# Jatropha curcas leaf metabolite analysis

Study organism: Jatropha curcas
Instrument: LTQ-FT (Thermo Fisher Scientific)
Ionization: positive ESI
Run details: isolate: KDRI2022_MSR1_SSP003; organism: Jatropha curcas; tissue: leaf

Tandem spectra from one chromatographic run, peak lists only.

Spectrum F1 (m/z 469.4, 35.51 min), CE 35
265.2 12
326.2 14
333.0 91
335.2 14
364.0 13
366.3 17
376.8 10
381.3 11
383.1 22
394.1 9
395.3 41
401.0 73
407.5 14
411.3 15
412.1 10
413.5 16
423.1 72
423.8 13
425.3 12
429.7 27
430.8 14
433.2 18
445.9 11
451.1 100
453.8 12
458.2 12
459.7 19
460.4 24

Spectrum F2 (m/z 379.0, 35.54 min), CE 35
310.0 32
311.0 100

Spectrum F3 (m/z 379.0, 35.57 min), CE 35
310.0 31
311.0 100

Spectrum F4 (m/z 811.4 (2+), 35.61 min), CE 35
308.2 2
538.3 2
666.2 14
667.1 2
679.9 31
680.6 28
722.4 6
723.1 9
727.8 4
728.5 2
736.6 100
737.5 19
788.2 20
789.0 4
793.2 7
794.1 4
801.8 6
994.5 4
1065.5 7
1066.5 4
1164.5 17
1165.6 12
1166.5 3
1221.6 7
1222.6 5

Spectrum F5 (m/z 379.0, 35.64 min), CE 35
310.0 29
311.0 100

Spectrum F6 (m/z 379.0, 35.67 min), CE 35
310.0 30
311.0 100

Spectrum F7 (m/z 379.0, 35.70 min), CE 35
310.0 29
311.0 100

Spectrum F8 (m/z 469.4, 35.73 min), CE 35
171.1 15
245.3 23
267.3 15
283.2 14
307.3 18
325.2 23
333.0 79
339.2 31
345.9 32
349.1 17
356.8 37
361.6 17
379.1 24
400.8 100
405.2 27
409.0 26
411.5 20
422.9 77
423.6 17
433.1 31
434.1 21
440.8 16
447.2 14
449.0 26
451.1 55
454.1 26
459.8 77
460.8 24

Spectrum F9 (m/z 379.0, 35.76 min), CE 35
310.0 31
311.0 100

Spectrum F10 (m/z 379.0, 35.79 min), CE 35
310.0 31
311.0 100

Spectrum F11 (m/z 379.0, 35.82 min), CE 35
310.1 38
311.0 100

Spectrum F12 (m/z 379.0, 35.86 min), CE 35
310.0 30
311.0 100

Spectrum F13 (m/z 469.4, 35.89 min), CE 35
202.9 16
263.1 20
284.8 24
307.3 100
309.3 16
333.0 43
337.4 17
349.3 26
357.2 38
370.4 25
377.2 18
384.3 18
400.8 86
402.7 19
405.0 17
406.0 16
407.2 21
409.5 30
411.4 31
412.4 26
423.0 63
443.4 20
446.1 34
448.9 17
450.4 22
451.2 63
455.3 28
459.9 55

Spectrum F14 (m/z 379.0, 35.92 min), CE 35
310.0 31
311.0 100

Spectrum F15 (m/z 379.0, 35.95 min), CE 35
310.0 29
311.0 100

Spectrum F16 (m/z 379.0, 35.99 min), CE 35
310.1 38
311.0 100

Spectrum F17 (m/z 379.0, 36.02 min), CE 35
310.0 32
311.0 100

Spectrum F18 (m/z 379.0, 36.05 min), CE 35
310.0 30
311.0 100

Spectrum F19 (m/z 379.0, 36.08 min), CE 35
310.0 30
311.0 100

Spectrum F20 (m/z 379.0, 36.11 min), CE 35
310.0 30
311.0 100

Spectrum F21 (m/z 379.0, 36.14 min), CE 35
310.0 30
311.0 100

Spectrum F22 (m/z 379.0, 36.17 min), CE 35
310.0 30
311.0 100

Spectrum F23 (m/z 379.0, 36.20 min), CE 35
310.0 31
311.0 100

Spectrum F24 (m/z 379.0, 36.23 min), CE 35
310.0 30
311.0 100

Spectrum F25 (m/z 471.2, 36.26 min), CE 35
185.1 3
203.1 18
235.1 3
259.1 27
291.2 8
309.2 100
310.3 3
333.2 6
335.1 3
359.3 3
419.2 3
443.2 31
453.2 5
462.1 4

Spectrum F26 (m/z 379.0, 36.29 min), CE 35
310.1 42
311.0 100

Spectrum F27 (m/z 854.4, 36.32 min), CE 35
441.6 15
459.3 96
477.3 100
495.3 19
554.1 13
585.6 18
603.4 29
621.3 61
639.2 79
645.5 14
723.5 36
734.4 15
765.4 20
773.6 20
779.6 20
783.1 35
801.2 13
808.4 26
813.9 14
820.5 23
821.8 69
822.7 32
825.3 17
831.4 34
833.9 17
834.7 21
835.6 15
836.3 19

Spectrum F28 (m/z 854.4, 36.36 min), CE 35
459.3 100
477.2 64
605.6 21
606.4 13
621.3 32
626.8 22
627.9 16
639.4 26
679.9 15
709.2 14
714.8 21
736.5 14
741.1 18
746.2 15
746.9 18
783.1 20
801.1 15
810.7 18
812.4 29
818.4 37
821.6 23
823.5 15
831.4 50
833.7 48
834.7 33
836.6 53
842.1 18
844.8 41

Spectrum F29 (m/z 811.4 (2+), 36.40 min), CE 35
308.2 2
538.4 2
666.2 15
667.0 3
680.2 49
681.1 9
722.7 14
723.5 4
728.2 5
736.7 100
737.5 19
788.2 16
788.9 3
793.3 7
794.1 6
801.8 5
994.5 4
995.5 3
1065.5 5
1066.5 5
1164.6 14
1165.6 14
1166.6 3
1221.6 5
1222.6 5
1223.6 2

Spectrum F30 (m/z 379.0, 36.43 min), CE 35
310.0 30
311.0 100

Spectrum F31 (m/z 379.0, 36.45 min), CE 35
310.0 30
311.0 100

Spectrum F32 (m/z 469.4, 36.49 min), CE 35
189.2 13
244.2 12
256.1 12
325.1 20
332.8 39
334.0 9
339.1 11
342.9 11
354.7 29
357.0 29
400.8 46
401.6 20
409.2 21
411.1 10
419.4 9
423.0 100
423.9 17
428.4 9
433.4 16
435.4 8
440.2 15
442.1 19
447.3 14
449.2 8
450.8 15
451.4 65
452.8 45
460.1 68

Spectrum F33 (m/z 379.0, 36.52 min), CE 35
310.0 30
311.0 100

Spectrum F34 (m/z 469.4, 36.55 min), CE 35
211.9 9
232.1 9
244.8 10
311.2 11
323.2 12
325.7 11
333.1 46
348.7 10
350.7 15
353.8 12
357.3 13
366.2 15
367.3 12
401.0 100
404.1 13
405.2 13
406.3 12
407.4 10
411.1 17
423.0 59
424.0 17
427.5 13
434.4 9
439.4 13
451.2 31
452.4 23
460.0 41
461.0 20

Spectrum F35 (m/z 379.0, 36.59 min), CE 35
310.0 30
311.0 100

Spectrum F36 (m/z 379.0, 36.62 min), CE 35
310.0 31
311.0 100

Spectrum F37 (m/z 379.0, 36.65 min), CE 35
310.0 30
311.0 100

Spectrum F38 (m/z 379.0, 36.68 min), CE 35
310.0 30
311.0 100

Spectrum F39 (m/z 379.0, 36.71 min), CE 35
310.0 30
311.0 100

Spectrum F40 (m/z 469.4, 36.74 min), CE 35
236.1 12
307.3 43
317.1 15
331.4 12
333.1 42
337.8 21
342.9 9
346.2 9
354.3 10
357.0 16
390.4 11
401.1 100
401.9 11
405.9 12
409.3 24
417.3 13
423.3 85
424.4 9
433.3 56
436.1 12
437.1 20
444.4 10
447.4 11
449.2 19
451.0 75
457.7 16
459.1 11
460.1 31

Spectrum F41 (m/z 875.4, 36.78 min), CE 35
347.1 12
363.1 18
405.3 14
527.3 21
535.2 16
547.3 38
557.3 14
603.4 15
605.3 23
611.4 13
631.3 61
641.4 12
647.3 35
661.3 19
675.3 14
689.5 42
690.3 47
703.3 36
717.3 20
731.4 43
745.4 40
759.3 14
773.4 100
774.4 60
813.5 18
815.3 37
829.4 28
857.4 76

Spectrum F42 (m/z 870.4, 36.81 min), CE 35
401.3 24
409.4 24
419.4 27
421.4 32
439.4 92
475.3 62
493.2 100
511.2 34
531.4 29
548.3 21
586.5 23
610.5 32
637.4 64
643.3 23
655.3 91
739.6 26
781.3 54
799.2 61
804.6 40
811.2 23
817.1 60
821.6 45
824.1 38
842.7 25
847.7 21
850.7 29
851.7 78
853.2 23

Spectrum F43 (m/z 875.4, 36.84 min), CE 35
363.1 22
405.2 15
527.3 14
535.3 16
547.2 37
605.4 20
619.3 16
631.3 77
641.4 15
647.3 45
661.4 20
675.4 13
689.3 28
690.3 56
703.3 31
717.3 19
731.4 38
743.7 15
745.3 39
759.3 14
773.4 100
774.4 62
801.1 30
803.4 15
813.4 25
815.3 38
829.4 30
857.4 90

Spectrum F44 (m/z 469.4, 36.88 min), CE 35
235.4 12
241.3 16
289.0 11
293.3 11
307.3 13
333.2 41
347.5 16
348.2 8
349.2 12
366.4 9
367.1 14
389.1 11
398.2 10
400.9 72
405.4 11
410.6 12
411.4 10
421.0 15
423.1 100
424.8 15
431.7 23
433.3 29
436.9 10
437.5 9
450.5 17
451.2 83
452.4 20
459.9 21

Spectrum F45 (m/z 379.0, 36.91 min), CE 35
310.0 30
311.0 100

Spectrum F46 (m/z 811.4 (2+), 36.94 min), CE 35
308.3 3
456.3 2
666.2 14
667.0 2
680.2 50
681.0 9
722.7 11
723.4 3
727.8 3
728.5 3
736.7 100
737.5 18
788.2 17
789.0 5
793.3 7
794.0 5
801.8 5
994.5 4
995.5 3
1065.5 6
1066.5 5
1164.5 13
1165.6 13
1166.6 4
1221.6 6
1222.6 6
1223.6 2

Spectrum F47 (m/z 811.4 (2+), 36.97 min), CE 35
308.2 3
456.2 2
666.1 12
667.1 3
680.1 46
681.0 10
722.7 13
723.6 2
727.8 4
728.4 2
736.7 100
737.5 19
788.2 18
789.0 6
793.6 10
801.7 6
994.5 3
995.5 2
1065.5 7
1066.5 4
1164.5 14
1165.6 12
1166.6 4
1221.6 6
1222.6 5
1223.6 2

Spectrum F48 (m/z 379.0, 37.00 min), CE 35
310.0 30
311.0 100

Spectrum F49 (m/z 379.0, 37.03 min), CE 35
310.0 30
311.0 100

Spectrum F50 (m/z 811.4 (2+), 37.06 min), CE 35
308.2 2
666.2 13
667.0 4
680.2 53
681.1 9
722.4 5
723.1 11
727.8 4
736.7 100
737.5 19
788.2 18
789.0 5
793.5 10
794.4 2
802.1 5
994.5 3
995.4 2
1065.5 6
1066.5 5
1164.6 14
1165.6 12
1166.6 4
1221.6 5
1222.5 5

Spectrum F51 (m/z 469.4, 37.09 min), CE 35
245.2 10
294.5 9
307.2 28
311.1 11
324.9 23
333.3 38
334.0 11
337.1 17
344.7 9
347.1 10
355.0 10
368.1 11
379.3 16
383.2 11
400.8 100
409.3 31
423.1 65
424.1 20
426.2 19
427.5 31
433.0 11
437.1 17
439.6 15
441.2 20
444.4 16
451.0 57
452.1 36
460.2 11
